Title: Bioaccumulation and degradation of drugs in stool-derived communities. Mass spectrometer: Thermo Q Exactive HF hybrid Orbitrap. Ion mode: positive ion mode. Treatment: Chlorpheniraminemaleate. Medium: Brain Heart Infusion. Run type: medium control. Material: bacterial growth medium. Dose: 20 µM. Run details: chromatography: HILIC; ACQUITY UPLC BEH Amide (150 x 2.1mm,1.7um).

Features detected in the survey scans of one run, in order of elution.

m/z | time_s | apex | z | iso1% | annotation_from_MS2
110.0603 | 35 | 2.9e7 | - | - | C6H8NO+
144.9878 | 35 | 2.6e7 | - | - |
256.9599 | 36 | 7.0e7 | - | - |
61.0112 | 36 | 2.3e7 | - | - |
258.9553 | 36 | 6.2e6 | - | - |
63.9982 | 36 | 3.1e7 | - | - |
101.0035 | 36 | 5.1e6 | - | - |
79.0216 | 36 | 5.6e9 | 1 | 0 |
157.0352 | 36 | 9.2e8 | 1 | 4 | C4H13O2S2+
80.0210 | 36 | 5.5e7 | 1 | 4 |
158.0346 | 36 | 1.3e7 | - | - |
120.0479 | 36 | 1.3e7 | - | - |
80.0250 | 37 | 1.4e8 | 1 | 2 |
79.0217 | 38 | 4.6e9 | - | - |
81.0175 | 38 | 2.9e8 | - | - |
123.0554 | 38 | 9.5e7 | 1 | 6 | Nicotinamide, C6H6N2O [M+H]+
183.1128 | 39 | 5.9e6 | - | - | C9H15N2O2+
110.0603 | 40 | 3.3e7 | 1 | 7 | C6H8NO+
79.0092 | 40 | 2.6e7 | - | - |
79.0346 | 40 | 2.4e7 | - | - |
79.0259 | 40 | 1.6e7 | - | - |
273.9501 | 40 | 6.1e6 | - | - |
79.0246 | 40 | 3.0e7 | - | - |
79.0261 | 40 | 1.3e7 | - | - |
261.1235 | 41 | 2.7e7 | 1 | 13 |
167.0816 | 41 | 5.1e6 | - | - | C8H11N2O2+
218.1387 | 41 | 4.7e6 | - | - | C10H20NO4+
169.0972 | 42 | 8.2e6 | 1 | 8 | C8H13N2O2+
199.1078 | 42 | 7.9e6 | 1 | 11 |
126.0551 | 42 | 9.4e6 | - | - | C6H8NO2+
79.0216 | 42 | 2.5e9 | 1 | 2 |
86.0605 | 43 | 2.8e7 | 1 | 4 |
146.0813 | 43 | 2.2e7 | 1 | 6 |
155.0816 | 43 | 7.5e6 | 1 | 10 |
79.0217 | 44 | 9.0e8 | - | - |
193.1700 | 45 | 7.3e6 | 1 | 13 | C12H21N2+
144.9822 | 45 | 6.6e6 | - | - |
98.0604 | 46 | 7.1e6 | 1 | 5 |
179.1543 | 46 | 1.4e7 | 1 | 9 |
314.2075 | 46 | 1.1e7 | 1 | 18 | C15H28N3O4+
182.1289 | 46 | 6.8e6 | 1 | 8 |
110.0203 | 47 | 5.6e6 | - | - |
182.9852 | 48 | 3.2e7 | 1 | 4 |
165.1387 | 48 | 2.2e7 | - | - | C10H17N2+
102.1280 | 48 | 1.1e7 | - | - | C6H16N+
140.0707 | 48 | 9.6e6 | 1 | 7 | C7H10NO2+
213.1387 | 48 | 9.0e6 | 1 | 13 | C14H17N2+
141.9586 | 48 | 8.2e6 | - | - |
230.0731 | 50 | 9.0e7 | 1 | 14 | C14H13ClN+
68.7818 | 50 | 1.6e7 | - | - |
191.1542 | 50 | 8.2e6 | 1 | 13 | C12H19N2+
293.1130 | 50 | 7.0e6 | - | - |
69.2812 | 50 | 5.3e6 | - | - |
275.1308 | 50 | 1.4e9 | 1 | 17 | chlorpheniramine, C16H19ClN2 [M+H]+
68.7831 | 50 | 1.0e7 | - | - |
79.0216 | 51 | 1.6e8 | - | - |
199.1229 | 51 | 9.3e6 | - | - | C13H15N2+
81.0174 | 52 | 7.0e6 | - | - |
298.0968 | 52 | 8.7e7 | 1 | 11 | 5'-methylthioadenosine, C11H15N5O3S [M+H]+
228.1342 | 52 | 4.8e7 | - | - | C10H18N3O3+
250.1160 | 52 | 7.7e6 | 1 | 12 |
157.0972 | 52 | 5.2e6 | - | - | C7H13N2O2+
185.0920 | 52 | 4.9e6 | 1 | 12 |
211.1077 | 52 | 1.0e7 | 1 | 11 | C10H15N2O3+
151.1230 | 53 | 3.1e7 | 1 | 10 | C9H15N2+
229.1376 | 53 | 5.0e6 | 1 | 15 |
88.1124 | 53 | 4.7e6 | 1 | 9 |
232.0701 | 54 | 2.9e7 | - | - |
275.1170 | 54 | 1.2e7 | - | - |
213.1233 | 54 | 5.2e6 | 1 | 10 |
68.7819 | 54 | 1.6e7 | - | - |
139.0676 | 54 | 9.1e6 | - | - |
243.1339 | 54 | 6.8e6 | 1 | 16 | C11H19N2O4+
275.0467 | 54 | 5.7e6 | 1 | 19 |
138.0691 | 55 | 2.8e7 | - | - |
138.5708 | 55 | 5.4e6 | - | - |
279.1346 | 55 | 6.5e6 | - | - |
185.1073 | 56 | 9.0e6 | 1 | 15 | C12H13N2+
262.1187 | 56 | 4.8e6 | 1 | 19 | C13H16N3O3+
186.0761 | 57 | 5.5e6 | 1 | 13 | C8H12NO4+
61.0402 | 57 | 4.9e6 | - | - |
79.0217 | 57 | 7.0e7 | - | - |
220.1180 | 58 | 5.8e7 | 1 | 10 | pantothenic acid, C9H17NO5 [M+H]+
242.1000 | 58 | 6.9e6 | 1 | 10 |
183.0916 | 58 | 5.6e6 | - | - |
124.0871 | 58 | 7.4e6 | - | - | C6H10N3+
88.1125 | 59 | 4.9e6 | - | - |
242.1500 | 59 | 7.0e7 | 1 | 8 |
225.1234 | 59 | 1.3e7 | 1 | 11 | C11H17N2O3+
264.1320 | 59 | 1.3e7 | 1 | 13 |
199.1078 | 60 | 3.6e7 | 1 | 9 | C9H15N2O3+
132.1020 | 60 | 2.3e7 | 1 | 7 | C6H14NO2+
411.2604 | 60 | 2.1e7 | 1 | 21 | C20H35N4O5+
74.0969 | 60 | 5.3e6 | - | - |
255.0064 | 60 | 5.1e6 | 1 | 12 |
175.1078 | 60 | 1.1e7 | 1 | 9 |
86.0968 | 61 | 6.2e6 | - | - | C5H12N+
79.0217 | 62 | 7.0e7 | - | - |
185.0922 | 62 | 1.2e7 | 1 | 9 |
124.0395 | 63 | 3.5e7 | 1 | 6 | C6H6NO2+
